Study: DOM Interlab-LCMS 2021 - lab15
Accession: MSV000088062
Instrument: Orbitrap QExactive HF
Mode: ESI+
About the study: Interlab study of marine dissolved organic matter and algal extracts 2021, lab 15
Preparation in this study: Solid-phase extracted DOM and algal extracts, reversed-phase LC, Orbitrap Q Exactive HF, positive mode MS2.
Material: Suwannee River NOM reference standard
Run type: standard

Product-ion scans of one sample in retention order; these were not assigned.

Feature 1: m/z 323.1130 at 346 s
```text
217.0862 : 8
231.1022 : 7
259.0954 : 6
263.0910 : 6
277.0508 : 6
277.0860 : 7
277.1068 : 13
277.1213 : 7
295.0241 : 7
295.0591 : 12
295.0972 : 7
305.0447 : 6
305.1013 : 14
323.1114 : 100
```

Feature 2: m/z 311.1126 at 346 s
```text
239.0339 : 17
265.0490 : 17
265.0849 : 23
265.1073 : 17
265.1227 : 18
283.0238 : 17
283.0591 : 26
283.0962 : 23
283.1324 : 16
293.0438 : 21
293.0825 : 19
293.1020 : 15
293.1183 : 17
311.1107 : 100
```

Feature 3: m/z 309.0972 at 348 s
```text
203.0707 : 8
217.0863 : 9
237.0547 : 9
245.0809 : 11
245.1162 : 9
249.0757 : 8
263.0682 : 9
263.0913 : 18
263.1064 : 10
281.0439 : 13
281.0808 : 14
291.0858 : 11
291.1010 : 11
309.0952 : 100
```

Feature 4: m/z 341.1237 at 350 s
```text
267.0653 : 50
267.1008 : 35
269.0437 : 38
295.0249 : 31
295.0577 : 53
295.0960 : 55
295.1328 : 43
313.0321 : 32
313.0689 : 45
313.1072 : 32
323.0196 : 31
323.0525 : 46
323.1261 : 38
341.1189 : 100
```

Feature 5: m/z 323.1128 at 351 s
```text
189.0910 : 6
217.0862 : 7
231.1019 : 8
235.0964 : 5
259.0959 : 9
263.0913 : 8
277.0706 : 5
277.0862 : 8
277.1069 : 12
295.0597 : 11
295.0959 : 9
303.3401 : 7
305.1017 : 12
323.1114 : 100
```

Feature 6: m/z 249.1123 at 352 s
```text
161.0599 : 6
161.0962 : 9
175.0754 : 9
175.1118 : 9
185.0961 : 6
189.0547 : 7
189.0911 : 15
203.0705 : 15
203.1068 : 20
221.0806 : 7
221.1177 : 6
231.0654 : 9
231.1016 : 15
249.1115 : 100
```

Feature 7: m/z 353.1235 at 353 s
```text
279.0654 : 12
281.0438 : 10
289.1061 : 11
303.3353 : 9
307.0605 : 16
307.0983 : 13
307.1162 : 11
309.0381 : 9
325.0356 : 11
325.0700 : 16
335.0178 : 10
335.0540 : 11
335.1110 : 10
353.1200 : 100
```

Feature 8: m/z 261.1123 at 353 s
```text
159.0806 : 8
173.0964 : 12
187.0756 : 10
187.1120 : 10
201.0912 : 15
215.0342 : 6
215.0708 : 16
215.1069 : 26
233.0450 : 6
233.0809 : 10
233.1174 : 8
243.0654 : 10
243.1016 : 14
261.1117 : 100
```

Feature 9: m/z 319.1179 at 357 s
```text
227.1065 : 7
231.1019 : 8
245.0809 : 7
245.1179 : 7
255.1012 : 8
259.0961 : 10
273.0395 : 6
273.0745 : 11
273.1113 : 18
287.1032 : 8
301.0702 : 6
301.1065 : 10
301.1202 : 8
319.1170 : 100
```

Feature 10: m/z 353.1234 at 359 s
```text
243.1021 : 8
279.0658 : 12
279.1020 : 8
281.0448 : 10
307.0600 : 15
307.0971 : 15
307.1172 : 11
307.1355 : 11
325.0694 : 16
335.0193 : 9
335.0560 : 9
335.1115 : 10
335.1274 : 8
353.1212 : 100
```

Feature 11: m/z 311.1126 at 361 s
```text
237.0913 : 16
239.0342 : 15
239.0706 : 17
255.0651 : 14
265.0493 : 18
265.0850 : 28
265.1073 : 17
265.1230 : 26
283.0239 : 15
283.0593 : 28
283.0949 : 26
283.1322 : 16
293.1180 : 16
311.1105 : 100
```

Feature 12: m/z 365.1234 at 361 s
```text
259.0953 : 5
273.1109 : 6
283.0954 : 5
293.0435 : 5
301.1060 : 7
319.0623 : 8
319.1143 : 11
329.0755 : 5
329.1003 : 4
337.0330 : 6
347.0537 : 6
347.1081 : 13
347.1487 : 5
365.1202 : 100
```

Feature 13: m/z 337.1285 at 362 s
```text
231.1023 : 7
245.0812 : 6
245.1174 : 8
273.1120 : 11
291.0653 : 10
291.0854 : 7
291.1017 : 8
291.1223 : 14
301.1071 : 6
309.0391 : 9
309.0771 : 9
319.0947 : 7
319.1176 : 12
337.1271 : 100
```

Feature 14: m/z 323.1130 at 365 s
```text
217.0862 : 9
231.1022 : 7
235.0968 : 6
259.0969 : 11
277.0873 : 7
277.1072 : 13
277.1226 : 7
295.0603 : 12
295.0966 : 7
300.0625 : 5
303.3365 : 6
305.1019 : 12
305.1181 : 6
323.1117 : 100
```

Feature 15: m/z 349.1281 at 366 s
```text
243.1011 : 9
257.1173 : 7
261.1125 : 5
285.1111 : 10
289.1222 : 7
303.0862 : 7
303.1014 : 7
303.1233 : 12
321.0403 : 7
321.0767 : 5
331.0951 : 8
331.1182 : 9
331.1321 : 6
349.1245 : 100
```

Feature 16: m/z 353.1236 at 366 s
```text
279.0659 : 13
279.1023 : 10
281.0445 : 10
293.0810 : 9
307.0602 : 16
307.0967 : 19
307.1172 : 13
307.1336 : 9
325.0698 : 14
325.1055 : 12
335.0524 : 13
335.0909 : 22
335.1280 : 10
353.1209 : 100
```

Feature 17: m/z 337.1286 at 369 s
```text
231.1017 : 7
265.0499 : 7
273.1125 : 9
277.1075 : 6
291.0654 : 8
291.1023 : 9
291.1226 : 11
293.0438 : 6
309.0396 : 7
309.0751 : 9
319.0602 : 6
319.0966 : 6
319.1184 : 12
337.1247 : 100
```

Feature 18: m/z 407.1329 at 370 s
```text
121.0651 : 5
297.0751 : 5
297.1125 : 6
315.1225 : 5
317.0442 : 5
335.0555 : 6
351.0511 : 5
361.0342 : 6
361.1261 : 12
379.0434 : 5
389.0294 : 5
389.1245 : 10
389.1617 : 5
407.1328 : 100
```

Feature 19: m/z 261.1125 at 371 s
```text
159.0806 : 5
173.0964 : 10
187.0756 : 9
187.1119 : 9
201.0551 : 6
201.0912 : 13
215.0708 : 13
215.1070 : 23
219.1021 : 6
233.0813 : 8
233.1173 : 9
243.0651 : 7
243.1016 : 14
261.1117 : 100
```

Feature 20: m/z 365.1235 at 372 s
```text
231.1010 : 4
259.0960 : 5
273.1116 : 4
293.0438 : 4
301.1068 : 5
319.0601 : 4
319.1139 : 8
319.1536 : 4
337.0332 : 5
337.0695 : 5
347.0536 : 4
347.1122 : 8
347.1489 : 5
365.1208 : 100
```

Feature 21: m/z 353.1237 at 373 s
```text
279.0653 : 9
279.1019 : 11
289.1071 : 8
307.0600 : 18
307.0973 : 12
307.1170 : 13
307.1335 : 9
325.0347 : 8
325.0681 : 10
325.1440 : 8
335.0557 : 12
335.0911 : 8
335.1082 : 13
353.1213 : 100
```

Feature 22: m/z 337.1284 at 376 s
```text
210.1493 : 8
231.1026 : 7
245.1177 : 7
273.1122 : 11
277.1072 : 7
291.0650 : 9
291.0855 : 6
291.1016 : 7
291.1225 : 14
309.0394 : 9
309.0748 : 8
319.0629 : 6
319.1174 : 11
337.1271 : 100
```

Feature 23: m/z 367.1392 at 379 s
```text
293.0807 : 13
303.1225 : 12
321.0394 : 12
321.0745 : 18
321.1121 : 18
321.1321 : 16
321.1483 : 12
323.0553 : 14
339.0488 : 16
349.0334 : 17
349.0706 : 12
349.1065 : 14
349.1274 : 14
367.1364 : 100
```

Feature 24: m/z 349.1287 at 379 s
```text
215.0692 : 4
215.1074 : 5
231.1012 : 5
243.1017 : 7
257.0794 : 4
257.1173 : 6
285.1118 : 8
289.1047 : 5
303.0846 : 6
303.1215 : 14
331.0785 : 5
331.0937 : 4
331.1164 : 12
349.1254 : 100
```

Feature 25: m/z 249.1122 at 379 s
```text
161.0961 : 9
175.0755 : 9
175.1118 : 8
185.0965 : 5
189.0548 : 6
189.0912 : 13
203.0705 : 13
203.1069 : 20
207.1009 : 4
221.0811 : 5
221.1178 : 7
231.0657 : 8
231.1018 : 14
249.1110 : 100
```

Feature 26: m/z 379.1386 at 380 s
```text
227.1064 : 4
255.1013 : 5
273.1121 : 6
303.3332 : 7
315.1224 : 6
333.0400 : 5
333.0756 : 5
333.1125 : 5
333.1330 : 7
335.0548 : 7
351.0499 : 7
361.0337 : 5
361.1279 : 11
379.1374 : 100
```

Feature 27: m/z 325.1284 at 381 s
```text
251.0702 : 15
251.1065 : 21
253.0492 : 17
279.0651 : 30
279.1013 : 29
279.1375 : 24
297.0394 : 24
297.0746 : 24
297.1107 : 26
307.0249 : 15
307.0580 : 20
307.0969 : 22
307.1165 : 16
325.1260 : 100
```

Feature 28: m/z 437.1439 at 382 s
```text
175.0757 : 9
227.0704 : 7
285.1125 : 10
303.3329 : 13
363.0492 : 8
373.0707 : 7
373.1283 : 8
377.0640 : 11
391.0437 : 8
401.1242 : 11
419.0393 : 18
419.1338 : 16
419.1671 : 9
437.1423 : 100
```

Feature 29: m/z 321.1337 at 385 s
```text
215.0707 : 5
215.1067 : 5
229.0857 : 6
229.1228 : 5
247.0967 : 6
257.1171 : 10
261.1119 : 7
275.0914 : 9
275.1277 : 13
293.0443 : 5
293.0807 : 6
303.0860 : 7
303.1195 : 15
321.1327 : 100
```

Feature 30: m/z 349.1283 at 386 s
```text
243.0650 : 4
243.1015 : 6
257.1171 : 6
267.1021 : 4
285.1107 : 8
289.0689 : 4
289.1045 : 5
303.0843 : 7
303.1211 : 13
303.3370 : 4
321.0752 : 4
331.1142 : 13
331.1533 : 5
349.1255 : 100
```

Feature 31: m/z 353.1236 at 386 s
```text
279.0648 : 12
279.1020 : 10
281.0440 : 12
307.0608 : 19
307.0981 : 19
307.1167 : 11
307.1339 : 13
325.0346 : 14
325.0687 : 14
335.0193 : 10
335.0533 : 14
335.1086 : 12
335.1284 : 10
353.1208 : 100
```

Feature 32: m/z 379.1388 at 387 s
```text
201.0909 : 4
227.1067 : 5
241.1225 : 4
287.1272 : 7
315.1212 : 9
319.1169 : 4
333.0786 : 7
333.1317 : 15
351.0865 : 5
361.0341 : 4
361.0710 : 6
361.1259 : 13
361.1648 : 5
379.1378 : 100
```

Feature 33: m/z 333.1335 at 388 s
```text
227.1070 : 7
241.0858 : 6
241.1224 : 9
245.1173 : 7
259.0967 : 5
259.1328 : 6
269.1175 : 9
273.1120 : 9
287.0549 : 8
287.0892 : 11
287.1271 : 18
315.0856 : 5
315.1200 : 15
333.1297 : 100
```

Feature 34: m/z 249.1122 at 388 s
```text
161.0599 : 4
161.0962 : 9
175.0750 : 8
175.1119 : 9
185.0962 : 5
189.0912 : 15
203.0706 : 12
203.1068 : 22
207.1018 : 4
221.0804 : 5
221.1166 : 7
231.0656 : 6
231.1018 : 16
249.1114 : 100
```

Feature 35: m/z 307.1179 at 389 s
```text
173.0964 : 4
201.0912 : 7
215.1070 : 7
219.1022 : 6
233.1170 : 6
243.1016 : 8
247.0964 : 7
261.0756 : 6
261.1121 : 15
279.0652 : 5
279.1018 : 6
289.1069 : 11
289.1418 : 6
307.1168 : 100
```

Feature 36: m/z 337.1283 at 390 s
```text
231.1022 : 5
245.1177 : 5
273.1123 : 6
277.1071 : 5
291.0681 : 6
291.1019 : 5
291.1225 : 11
309.0401 : 7
309.0739 : 6
309.1140 : 6
319.0586 : 5
319.0970 : 5
319.1174 : 11
337.1268 : 100
```

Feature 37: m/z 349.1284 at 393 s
```text
243.1021 : 5
257.1175 : 8
261.1114 : 4
275.1262 : 5
285.1115 : 8
289.1049 : 6
303.0851 : 4
303.1213 : 14
321.0768 : 4
321.1322 : 4
331.0761 : 4
331.1135 : 11
331.1534 : 5
349.1260 : 100
```

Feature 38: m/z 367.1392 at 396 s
```text
293.0808 : 12
303.1223 : 10
303.3382 : 14
321.0391 : 12
321.0747 : 15
321.1124 : 19
321.1326 : 15
321.1496 : 11
339.0857 : 15
349.0347 : 14
349.0700 : 16
349.1049 : 13
349.1253 : 16
367.1368 : 100
```

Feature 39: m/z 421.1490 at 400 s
```text
207.0655 : 5
241.1221 : 5
303.3356 : 7
315.1232 : 7
357.1340 : 5
375.0500 : 6
375.0867 : 6
375.1447 : 7
385.1655 : 4
403.0431 : 5
403.1032 : 8
403.1359 : 13
403.1765 : 9
421.1481 : 100
```

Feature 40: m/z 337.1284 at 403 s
```text
231.1019 : 7
245.1178 : 7
273.1119 : 10
277.1071 : 6
291.0659 : 7
291.1023 : 9
291.1226 : 13
291.1386 : 7
309.0765 : 6
309.1129 : 7
309.1497 : 7
319.0967 : 6
319.1179 : 14
337.1270 : 100
```

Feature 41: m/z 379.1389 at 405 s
```text
218.1660 : 6
259.0965 : 4
287.1278 : 6
303.3350 : 8
315.1227 : 7
333.0756 : 6
333.1305 : 11
335.0545 : 5
351.0502 : 6
361.0343 : 5
361.0701 : 4
361.1247 : 11
361.1646 : 6
379.1372 : 100
```

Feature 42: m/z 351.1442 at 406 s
```text
245.1178 : 7
287.1274 : 10
291.1216 : 6
305.0798 : 7
305.1003 : 7
305.1162 : 7
305.1357 : 15
307.0933 : 8
323.0555 : 8
323.0908 : 7
323.1272 : 8
333.0950 : 7
333.1292 : 13
351.1414 : 100
```

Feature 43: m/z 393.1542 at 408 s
```text
287.0916 : 6
287.1281 : 8
303.3351 : 9
311.1280 : 8
329.1364 : 10
347.0564 : 10
347.1122 : 7
347.1457 : 10
357.1333 : 7
375.0505 : 6
375.0846 : 6
375.1080 : 7
375.1424 : 15
393.1535 : 100
```

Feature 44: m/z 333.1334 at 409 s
```text
227.1067 : 8
241.0864 : 4
241.1222 : 6
245.1175 : 4
255.1014 : 4
259.1325 : 5
269.1178 : 8
273.1116 : 8
287.0900 : 8
287.1275 : 15
315.0818 : 5
315.1205 : 12
315.1559 : 5
333.1312 : 100
```

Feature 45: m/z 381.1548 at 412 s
```text
293.1185 : 13
303.3454 : 13
307.0610 : 14
307.0973 : 14
307.1342 : 16
317.1388 : 16
335.0547 : 25
335.0929 : 17
335.1294 : 22
353.1395 : 16
363.0490 : 26
363.0874 : 15
363.1438 : 17
381.1533 : 100
```

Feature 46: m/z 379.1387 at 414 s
```text
220.2069 : 6
227.1069 : 6
273.1118 : 7
303.3372 : 7
315.1213 : 8
319.0610 : 5
319.1180 : 6
333.0761 : 6
333.1300 : 11
351.0501 : 6
351.0868 : 7
361.1248 : 12
361.1655 : 6
379.1371 : 100
```

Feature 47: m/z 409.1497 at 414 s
```text
137.0602 : 10
175.0760 : 10
303.1236 : 12
327.1228 : 11
335.0555 : 10
335.0916 : 13
363.0500 : 10
363.0877 : 16
363.1435 : 13
373.1646 : 10
391.0456 : 17
391.0817 : 14
391.1380 : 14
409.1468 : 100
```

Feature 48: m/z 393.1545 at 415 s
```text
177.0913 : 5
227.1072 : 5
283.1329 : 6
287.1282 : 9
303.3325 : 10
329.1383 : 10
347.0548 : 6
347.1119 : 6
347.1492 : 9
357.1326 : 5
365.1373 : 5
375.0506 : 5
375.1449 : 13
393.1533 : 100
```

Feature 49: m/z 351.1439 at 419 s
```text
241.1223 : 6
287.1279 : 7
291.1224 : 9
305.0833 : 8
305.1180 : 8
305.1381 : 11
305.1544 : 6
323.0540 : 9
323.0897 : 8
323.1274 : 8
333.0396 : 7
333.0758 : 6
333.1296 : 17
351.1427 : 100
```

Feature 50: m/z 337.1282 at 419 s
```text
231.1013 : 7
245.1176 : 8
273.1121 : 10
291.1019 : 11
291.1222 : 15
291.1381 : 11
309.0754 : 7
309.1123 : 8
309.1484 : 7
319.0604 : 7
319.1172 : 13
319.1329 : 7
319.1543 : 9
337.1263 : 100
```

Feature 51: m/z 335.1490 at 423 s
```text
201.0914 : 5
215.1068 : 6
229.1224 : 6
243.1387 : 5
257.1172 : 5
271.1328 : 9
289.1065 : 11
289.1432 : 12
299.1270 : 5
303.3373 : 5
307.0602 : 5
317.1018 : 8
317.1358 : 14
335.1482 : 100
```

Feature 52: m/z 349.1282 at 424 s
```text
215.1067 : 5
243.1010 : 4
257.1171 : 6
285.1116 : 8
285.1480 : 6
289.1043 : 4
289.1425 : 4
303.1215 : 11
303.1562 : 8
313.1428 : 4
321.1110 : 4
331.1142 : 11
331.1503 : 9
349.1258 : 100
```

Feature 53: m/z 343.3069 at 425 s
```text
100.1125 : 22
209.1648 : 13
227.1754 : 6
255.1013 : 2
269.1171 : 2
283.0958 : 3
283.1325 : 2
297.1111 : 4
297.1478 : 4
303.3378 : 3
315.1220 : 3
325.1049 : 3
325.1423 : 5
343.3068 : 100
```

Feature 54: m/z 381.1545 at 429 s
```text
307.0957 : 19
307.1329 : 19
321.0761 : 16
321.1119 : 17
335.0552 : 19
335.0920 : 25
335.1300 : 32
335.1483 : 17
353.1018 : 17
353.1382 : 20
363.0495 : 22
363.0844 : 33
363.1427 : 21
381.1516 : 100
```

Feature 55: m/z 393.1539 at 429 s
```text
173.0961 : 5
227.1065 : 4
301.1441 : 5
303.3338 : 7
329.1385 : 7
333.1125 : 5
333.1318 : 4
347.0542 : 6
347.1274 : 5
347.1489 : 11
375.0501 : 7
375.0843 : 5
375.1399 : 12
393.1528 : 100
```

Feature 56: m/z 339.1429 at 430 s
```text
251.1061 : 33
265.1220 : 37
279.1373 : 38
293.0445 : 33
293.0803 : 58
293.1167 : 66
293.1535 : 58
311.0901 : 34
311.1263 : 49
321.0397 : 35
321.0738 : 34
321.1125 : 48
321.1503 : 44
339.1415 : 100
```

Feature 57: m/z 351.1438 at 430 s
```text
277.1225 : 5
287.1275 : 8
303.3419 : 5
305.0820 : 8
305.1174 : 7
305.1376 : 12
305.1569 : 6
307.0241 : 7
323.0906 : 6
323.1275 : 7
333.0774 : 6
333.1122 : 7
333.1294 : 12
351.1425 : 100
```

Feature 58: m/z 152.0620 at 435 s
```text
96.0813 : 3
96.0895 : 2
106.0736 : 2
110.0603 : 3
110.0687 : 3
110.1051 : 2
124.0397 : 3
124.0760 : 4
124.0842 : 4
124.1124 : 3
128.9866 : 2
134.0602 : 2
135.0442 : 4
152.0622 : 100
```

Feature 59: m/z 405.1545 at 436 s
```text
161.0961 : 3
177.0909 : 4
255.1011 : 4
299.1279 : 4
313.1432 : 4
341.1369 : 7
341.1748 : 4
345.1331 : 6
359.1470 : 8
361.1618 : 4
369.1692 : 3
387.1414 : 10
387.1805 : 8
405.1530 : 100
```

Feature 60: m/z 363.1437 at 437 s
```text
211.1112 : 3
215.1064 : 3
229.1217 : 3
257.1174 : 5
271.1328 : 5
299.1266 : 7
303.1211 : 6
317.0988 : 4
317.1364 : 11
327.1216 : 3
327.1583 : 3
345.1311 : 12
345.1671 : 7
363.1416 : 100
```

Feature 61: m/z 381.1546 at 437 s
```text
265.1222 : 41
307.0964 : 50
307.1330 : 43
321.1126 : 48
321.1481 : 40
335.0557 : 50
335.0917 : 57
335.1281 : 100
335.1478 : 43
353.0659 : 59
353.1382 : 63
363.0497 : 48
363.0858 : 46
363.1597 : 52
```

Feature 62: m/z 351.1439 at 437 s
```text
259.1329 : 7
277.1227 : 6
287.1279 : 8
291.1022 : 6
291.1224 : 6
303.3373 : 6
305.0823 : 6
305.1176 : 7
305.1382 : 10
323.0543 : 7
323.1274 : 6
333.0761 : 6
333.1298 : 11
351.1427 : 100
```

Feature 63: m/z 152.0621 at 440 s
```text
79.0549 : 1
81.0705 : 1
89.9727 : 1
96.0895 : 2
106.0736 : 2
110.0605 : 2
110.0688 : 2
110.1052 : 1
124.0760 : 3
124.0840 : 3
124.1122 : 2
134.0604 : 4
134.0682 : 2
152.0622 : 100
```

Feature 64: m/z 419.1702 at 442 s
```text
137.0597 : 4
159.0805 : 4
299.1282 : 4
303.3321 : 5
313.1437 : 4
337.1435 : 4
355.1532 : 7
373.1284 : 5
373.1649 : 5
383.1486 : 5
401.1256 : 6
401.1590 : 11
401.1967 : 4
419.1685 : 100
```

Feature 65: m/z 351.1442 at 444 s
```text
259.1320 : 7
287.1273 : 7
291.1226 : 7
303.3348 : 7
305.0825 : 8
305.1175 : 10
305.1378 : 8
305.1561 : 9
323.0562 : 7
323.0919 : 8
323.1281 : 9
333.0746 : 8
333.1326 : 13
351.1425 : 100
```

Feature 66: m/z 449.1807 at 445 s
```text
109.0652 : 6
123.0807 : 6
175.0758 : 7
177.0912 : 7
211.1123 : 6
219.1011 : 7
231.1010 : 5
303.3343 : 8
367.1927 : 5
385.1657 : 6
403.1764 : 10
431.1702 : 11
431.2085 : 6
449.1795 : 100
```

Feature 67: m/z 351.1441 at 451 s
```text
245.1177 : 8
247.0861 : 8
259.1333 : 7
287.1279 : 10
291.1025 : 8
305.0812 : 8
305.1178 : 13
305.1384 : 14
305.1573 : 10
323.0901 : 8
323.1268 : 8
333.1293 : 13
333.1502 : 10
351.1428 : 100
```

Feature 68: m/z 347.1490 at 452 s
```text
241.1226 : 5
255.1379 : 5
259.1325 : 4
269.1176 : 3
273.1485 : 3
283.1326 : 7
287.1272 : 8
301.1061 : 5
301.1431 : 13
311.1273 : 3
329.0981 : 5
329.1365 : 14
329.1718 : 5
347.1473 : 100
```

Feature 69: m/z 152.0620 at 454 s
```text
96.0893 : 2
106.0738 : 2
110.0607 : 3
110.0686 : 2
123.0805 : 2
124.0219 : 2
124.0759 : 3
124.0841 : 3
128.9867 : 2
129.9791 : 2
152.0622 : 100
```

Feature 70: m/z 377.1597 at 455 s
```text
218.7736 : 4
253.1225 : 4
271.1332 : 5
285.1125 : 4
285.1492 : 4
303.3466 : 4
313.1425 : 8
317.1353 : 5
331.1172 : 4
331.1523 : 11
359.1125 : 4
359.1478 : 16
359.1828 : 5
377.1586 : 100
```

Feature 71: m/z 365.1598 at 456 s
```text
207.1016 : 10
259.1324 : 8
301.1438 : 11
303.3386 : 11
319.0995 : 11
319.1332 : 11
319.1540 : 13
329.1381 : 8
337.0710 : 9
337.1441 : 9
347.0526 : 8
347.1282 : 10
347.1448 : 14
365.1586 : 100
```

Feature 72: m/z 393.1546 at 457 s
```text
135.0806 : 6
303.3433 : 8
311.1646 : 6
329.1380 : 6
329.1747 : 5
347.0912 : 8
347.1480 : 10
349.0705 : 6
349.1628 : 8
365.1018 : 6
375.0873 : 6
375.1407 : 13
375.1813 : 11
393.1530 : 100
```

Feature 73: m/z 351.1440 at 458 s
```text
277.1226 : 8
291.1016 : 6
291.1221 : 7
297.0760 : 7
305.0811 : 9
305.1172 : 11
305.1379 : 13
305.1564 : 12
315.1230 : 6
323.0922 : 11
323.1277 : 8
333.0752 : 7
333.1326 : 14
351.1423 : 100
```

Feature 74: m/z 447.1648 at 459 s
```text
135.0805 : 5
171.0800 : 5
175.0754 : 7
189.0908 : 5
219.8897 : 9
303.3391 : 11
383.1486 : 7
387.1435 : 6
401.1602 : 10
401.1938 : 6
403.1746 : 5
429.1563 : 12
429.1912 : 10
447.1630 : 100
```

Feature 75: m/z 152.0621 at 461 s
```text
57.0708 : 1
106.0737 : 2
107.0857 : 1
110.0605 : 2
124.0398 : 2
124.0760 : 4
124.0842 : 3
124.1206 : 3
134.0602 : 2
152.0622 : 100
```

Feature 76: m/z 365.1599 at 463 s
```text
259.1329 : 8
263.1071 : 7
273.1484 : 7
277.1229 : 8
301.1437 : 8
303.3396 : 7
319.0989 : 11
319.1335 : 11
319.1539 : 14
337.1429 : 11
347.0911 : 7
347.1284 : 9
347.1463 : 17
365.1587 : 100
```

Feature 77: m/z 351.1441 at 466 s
```text
287.1268 : 15
291.1017 : 10
305.0819 : 10
305.1163 : 18
305.1368 : 14
305.1555 : 12
323.0912 : 24
323.1266 : 13
323.1635 : 10
333.1113 : 10
333.1316 : 14
333.1486 : 9
333.1685 : 11
351.1410 : 100
```

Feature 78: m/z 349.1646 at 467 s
```text
215.1071 : 5
243.1377 : 5
257.1167 : 4
285.1123 : 7
285.1490 : 9
289.1060 : 4
289.1221 : 4
289.1427 : 8
303.1219 : 9
303.1568 : 10
321.1127 : 5
331.1138 : 9
331.1518 : 14
349.1629 : 100
```

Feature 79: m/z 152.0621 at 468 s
```text
67.0550 : 2
81.0705 : 3
82.0739 : 2
96.0816 : 2
110.0605 : 2
110.0686 : 3
124.0399 : 2
124.0760 : 5
124.0839 : 3
128.9868 : 2
142.9594 : 2
152.0622 : 100
```

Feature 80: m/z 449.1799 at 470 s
```text
99.0446 : 9
149.0965 : 8
161.0956 : 7
163.0754 : 12
177.0918 : 7
189.0916 : 8
191.1067 : 7
193.0865 : 6
215.1063 : 7
303.3336 : 11
349.1435 : 6
431.1718 : 10
431.2069 : 13
449.1794 : 100
```

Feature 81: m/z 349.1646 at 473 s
```text
243.1373 : 4
285.1109 : 4
285.1482 : 9
289.1063 : 4
289.1430 : 7
303.1009 : 5
303.1218 : 6
303.1583 : 10
321.0753 : 4
321.1133 : 6
331.0963 : 4
331.1131 : 5
331.1519 : 11
349.1632 : 100
```

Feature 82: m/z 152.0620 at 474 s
```text
53.0053 : 1
69.9437 : 1
83.0499 : 2
106.0740 : 2
107.0860 : 1
110.0603 : 2
110.0683 : 3
124.0760 : 3
124.0840 : 3
124.1123 : 1
129.9794 : 2
134.1042 : 1
152.0621 : 100
```

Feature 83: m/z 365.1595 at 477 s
```text
301.1436 : 11
303.3453 : 9
319.0980 : 11
319.1335 : 12
319.1538 : 12
319.1703 : 8
323.1283 : 9
337.0705 : 8
337.1078 : 10
337.1429 : 15
347.0559 : 9
347.0914 : 10
347.1451 : 17
365.1587 : 100
```

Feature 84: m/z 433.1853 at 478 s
```text
109.0650 : 4
203.1067 : 4
223.1125 : 3
303.3434 : 5
329.1390 : 4
355.1534 : 6
369.1700 : 6
387.1428 : 5
387.1811 : 7
389.1586 : 4
397.1645 : 4
415.1443 : 5
415.1750 : 10
433.1843 : 100
```

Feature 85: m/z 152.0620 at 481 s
```text
96.0813 : 2
96.0895 : 1
107.0494 : 1
109.0650 : 2
110.0606 : 2
110.0686 : 2
124.0760 : 4
124.0843 : 4
124.1125 : 3
128.9865 : 2
134.0602 : 2
134.0683 : 2
137.0840 : 2
152.0623 : 100
```

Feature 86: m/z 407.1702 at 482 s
```text
161.0964 : 8
215.1069 : 7
220.2611 : 11
257.1170 : 7
275.1276 : 7
303.3339 : 12
333.1118 : 8
343.1545 : 9
361.1435 : 7
379.0814 : 9
389.0659 : 10
389.1023 : 7
389.1586 : 18
407.1693 : 100
```

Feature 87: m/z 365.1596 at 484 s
```text
263.1071 : 8
291.1013 : 9
291.1385 : 10
301.1432 : 9
303.3279 : 8
305.1170 : 10
319.0967 : 11
319.1365 : 16
319.1536 : 10
337.1433 : 12
347.0913 : 9
347.1281 : 11
347.1480 : 14
365.1583 : 100
```

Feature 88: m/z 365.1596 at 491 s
```text
220.0396 : 8
291.1384 : 7
301.1428 : 7
305.1181 : 8
319.0972 : 9
319.1355 : 13
319.1534 : 7
319.1704 : 9
337.1071 : 8
337.1441 : 11
347.1293 : 11
347.1483 : 11
347.1857 : 7
365.1583 : 100
```

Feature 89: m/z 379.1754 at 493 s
```text
277.1226 : 11
303.3405 : 12
315.1590 : 12
319.1330 : 11
333.1122 : 13
333.1490 : 14
333.1692 : 13
337.1801 : 10
351.1602 : 16
361.0706 : 11
361.1066 : 13
361.1435 : 11
361.1655 : 17
379.1721 : 100
```

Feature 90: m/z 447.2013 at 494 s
```text
149.0965 : 6
161.0955 : 6
187.1120 : 5
203.1067 : 6
227.1063 : 6
285.1110 : 5
303.3458 : 9
383.1864 : 6
401.1949 : 6
411.1819 : 8
429.1554 : 7
429.1916 : 11
429.2259 : 6
447.2000 : 100
```

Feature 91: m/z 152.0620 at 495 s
```text
62.0468 : 1
96.0896 : 1
106.0734 : 2
110.0606 : 3
110.0683 : 2
118.9439 : 1
124.0761 : 3
124.0838 : 1
124.1123 : 1
124.1202 : 2
129.9787 : 1
134.0599 : 2
137.0838 : 3
152.0622 : 100
```
